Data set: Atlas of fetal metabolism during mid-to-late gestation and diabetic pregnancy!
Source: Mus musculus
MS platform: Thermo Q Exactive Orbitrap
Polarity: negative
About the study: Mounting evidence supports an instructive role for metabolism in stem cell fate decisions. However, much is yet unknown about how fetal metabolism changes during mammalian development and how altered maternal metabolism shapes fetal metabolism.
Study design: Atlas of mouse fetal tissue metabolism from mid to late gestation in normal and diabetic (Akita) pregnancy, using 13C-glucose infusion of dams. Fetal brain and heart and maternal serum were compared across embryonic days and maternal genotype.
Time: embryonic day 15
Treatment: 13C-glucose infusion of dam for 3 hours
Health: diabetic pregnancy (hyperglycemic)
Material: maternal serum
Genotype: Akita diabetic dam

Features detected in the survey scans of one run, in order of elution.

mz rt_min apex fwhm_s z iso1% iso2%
132.043 3.48 4.8e4 19 - - -
428.111 3.48 3.8e4 16 - - -
463.942 3.48 3.7e4 16 - - -
439.056 3.48 3.7e4 13 - - -
249.957 3.48 3.6e4 16 - - -
86.998 3.48 2.2e4 19 - - -
100.039 3.48 1.8e4 29 - - -
86.986 3.48 1.5e4 22 - - -
233.983 3.53 2.0e5 25 - - -
90.017 3.53 1.7e5 32 - - -
132.011 3.53 1.5e5 38 - - -
211.992 3.53 9.3e4 19 - - -
219.105 3.53 6.4e4 60 - - -
273.976 3.53 5.6e4 22 - - -
425.010 3.53 5.2e4 13 - - -
539.131 3.53 4.9e4 19 - - -
212.014 3.53 4.6e4 16 - - -
507.949 3.53 3.4e4 16 - - -
462.966 3.53 3.2e4 16 - - -
211.982 3.53 3.1e4 16 - - -
489.938 3.53 3.1e4 16 - - -
86.023 3.53 2.1e4 32 - - -
256.092 3.53 2.0e4 29 - - -
114.018 3.53 1.8e4 54 - - -
253.107 3.53 1.6e4 16 - - -
165.054 3.59 1.1e5 41 - - -
212.083 3.59 8.0e4 19 - - -
211.964 3.59 6.2e4 16 - - -
122.023 3.59 5.5e4 45 - - -
505.147 3.59 5.4e4 25 - - -
153.018 3.59 3.4e4 19 - - -
212.042 3.59 2.4e4 19 - - -
87.016 3.59 1.9e4 22 - - -
144.028 3.59 1.7e4 32 - - -
177.039 3.64 4.2e5 32 1 6 -
182.955 3.64 8.9e4 98 - - -
221.029 3.64 7.6e4 38 - - -
402.011 3.64 7.0e4 16 - - -
538.068 3.64 2.9e4 13 - - -
182.979 3.64 2.8e4 73 - - -
240.098 3.64 1.9e4 32 - - -
121.064 3.64 1.7e4 26 - - -
258.920 3.69 7.2e4 145 - - -
338.087 3.69 4.0e4 57 - - -
171.076 3.69 3.9e4 57 - - -
166.022 3.69 3.3e4 26 - - -
167.014 3.69 3.3e4 28 - - -
188.055 3.69 3.2e4 82 - - -
401.007 3.69 3.2e4 19 - - -
236.092 3.69 3.1e4 88 - - -
119.049 3.69 3.0e4 44 - - -
394.091 3.69 2.4e4 32 - - -
114.054 3.69 2.3e4 98 - - -
379.026 3.69 2.2e4 13 - - -
172.039 3.69 1.7e4 41 - - -
544.996 3.69 1.5e4 26 - - -
259.919 3.69 1.4e4 29 - - -
185.012 3.75 3.7e5 53 - - -
117.018 3.75 1.7e5 53 - - -
110.974 3.75 1.5e5 26 - - -
356.028 3.75 1.3e5 22 - - -
198.953 3.75 7.6e4 170 - - -
385.127 3.75 7.0e4 26 - - -
184.967 3.75 5.1e4 29 - - -
298.912 3.75 3.9e4 101 - - -
215.127 3.75 2.5e4 63 - - -
169.060 3.75 1.9e4 29 - - -
443.954 3.75 1.7e4 13 - - -
470.006 3.75 1.3e4 26 - - -
174.054 3.80 2.9e5 32 1 21 -
103.051 3.80 2.3e5 13 - - -
103.026 3.80 2.0e5 16 - - -
164.001 3.80 1.2e5 32 - - -
147.064 3.80 9.8e4 54 - - -
190.070 3.80 8.5e4 51 - - -
202.071 3.80 5.6e4 44 - - -
276.930 3.80 5.1e4 145 - - -
161.007 3.80 3.7e4 32 - - -
256.154 3.80 3.6e4 13 - - -
341.086 3.80 3.5e4 48 - - -
253.085 3.80 2.5e4 41 - - -
114.956 3.80 1.9e4 70 - - -
197.057 3.80 1.7e4 16 - - -
103.049 3.85 2.5e5 29 - - -
189.002 3.85 1.1e5 38 - - -
332.143 3.85 1.1e5 50 - - -
417.958 3.85 5.3e4 31 - - -
166.009 3.85 5.3e4 25 - - -
167.016 3.85 4.7e4 34 - - -
222.990 3.85 4.5e4 31 - - -
210.043 3.85 2.5e4 35 - - -
227.991 3.85 2.0e4 13 - - -
257.923 3.85 1.9e4 60 - - -
355.024 3.85 1.8e4 13 - - -
339.981 3.91 2.6e5 35 1 14 12
371.032 3.91 2.5e5 57 - - -
100.002 3.91 2.1e5 25 - - -
72.992 3.91 1.6e5 34 - - -
103.035 3.91 1.5e5 38 - - -
187.998 3.91 1.0e5 31 - - -
377.104 3.91 6.7e4 38 - - -
493.147 3.91 6.2e4 28 1 31 -
194.904 3.91 5.2e4 25 - - -
215.072 3.91 4.6e4 32 - - -
120.011 3.91 4.2e4 22 - - -
182.973 3.91 3.4e4 121 - - -
95.003 3.91 1.9e4 35 - - -
275.934 3.91 1.6e4 19 - - -
459.163 3.96 1.9e5 31 1 32 -
298.105 3.96 1.1e5 53 - - -
185.514 3.96 7.9e4 44 - - -
177.075 3.96 6.4e4 64 - - -
164.056 3.96 4.7e4 28 - - -
179.010 3.96 4.7e4 38 - - -
329.133 3.96 4.0e4 50 - - -
224.089 3.96 3.9e4 34 - - -
232.923 3.96 2.4e4 48 - - -
89.031 4.01 3.9e5 12 - - -
103.067 4.01 1.3e5 44 - - -
295.149 4.01 1.3e5 38 1 22 23
190.016 4.01 6.2e4 31 - - -
164.063 4.01 5.7e4 28 - - -
235.071 4.01 5.1e4 22 - - -
164.046 4.01 4.8e4 31 - - -
164.077 4.01 4.7e4 12 - - -
205.117 4.01 4.7e4 25 - - -
103.023 4.01 4.6e4 28 - - -
166.029 4.01 2.6e4 160 - - -
585.284 4.01 2.5e4 19 - - -
298.159 4.07 3.6e5 34 1 8 -
202.107 4.07 2.9e5 63 1 17 -
103.028 4.07 2.3e5 22 - - -
103.051 4.07 2.1e5 18 - - -
103.035 4.07 1.6e5 31 - - -
410.085 4.07 1.1e5 28 1 33 -
218.995 4.07 9.4e4 22 - - -
163.038 4.07 7.7e4 63 - - -
165.995 4.07 6.6e4 47 - - -
372.036 4.07 5.5e4 53 - - -
355.014 4.07 5.2e4 31 - - -
474.089 4.07 4.2e4 28 - - -
203.031 4.07 4.0e4 31 - - -
466.102 4.07 3.5e4 28 - - -
465.183 4.07 3.2e4 22 - - -
396.112 4.07 3.1e4 31 - - -
181.075 4.07 2.8e4 28 - - -
85.003 4.07 2.4e4 57 - - -
348.105 4.07 2.3e4 35 - - -
165.067 4.07 2.1e4 18 - - -
248.149 4.07 2.0e4 41 - - -
289.139 4.07 2.0e4 31 - - -
260.128 4.07 1.8e4 38 - - -
103.066 4.11 2.2e5 47 - - -
200.060 4.11 1.8e5 31 - - -
412.101 4.11 1.6e5 25 - - -
103.042 4.11 1.4e5 25 - - -
82.952 4.11 1.4e5 25 - - -
147.043 4.11 1.1e5 25 - - -
314.121 4.11 7.3e4 34 - - -
503.225 4.11 6.4e4 28 - - -
279.067 4.11 6.4e4 28 - - -
164.093 4.11 6.4e4 28 - - -
329.038 4.11 4.6e4 12 - - -
312.071 4.11 4.6e4 38 - - -
296.098 4.11 4.5e4 44 - - -
164.014 4.11 4.2e4 19 - - -
336.897 4.11 4.1e4 139 - - -
376.100 4.11 4.0e4 18 - - -
216.029 4.11 3.2e4 25 - - -
350.108 4.11 3.1e4 44 - - -
351.131 4.11 3.1e4 15 - - -
353.113 4.11 3.0e4 18 - - -
184.934 4.11 2.9e4 25 - - -
74.023 4.11 2.6e4 41 - - -
166.031 4.11 2.5e4 44 - - -
167.052 4.11 2.4e4 110 - - -
269.247 4.11 2.1e4 48 - - -
168.057 4.11 1.8e4 38 - - -
103.050 4.16 2.8e5 28 - - -
115.002 4.16 7.8e4 73 - - -
188.985 4.16 6.2e4 19 - - -
390.155 4.16 5.3e4 25 - - -
408.139 4.16 4.2e4 22 - - -
84.950 4.16 4.0e4 22 - - -
216.086 4.16 3.4e4 73 - - -
150.021 4.16 3.4e4 41 - - -
94.989 4.16 3.1e4 236 - - -
210.079 4.16 3.0e4 22 - - -
137.026 4.16 2.7e4 145 - - -
166.956 4.16 2.5e4 104 - - -
334.025 4.16 2.4e4 28 - - -
411.107 4.16 2.2e4 25 - - -
112.039 4.16 2.0e4 69 - - -
89.026 4.22 4.8e5 29 - - -
89.028 4.22 4.7e5 32 - - -
92.042 4.22 2.4e5 19 - - -
92.009 4.22 1.4e5 32 - - -
168.048 4.22 1.3e5 287 - - -
206.045 4.22 1.2e5 173 - - -
239.038 4.22 9.2e4 29 - - -
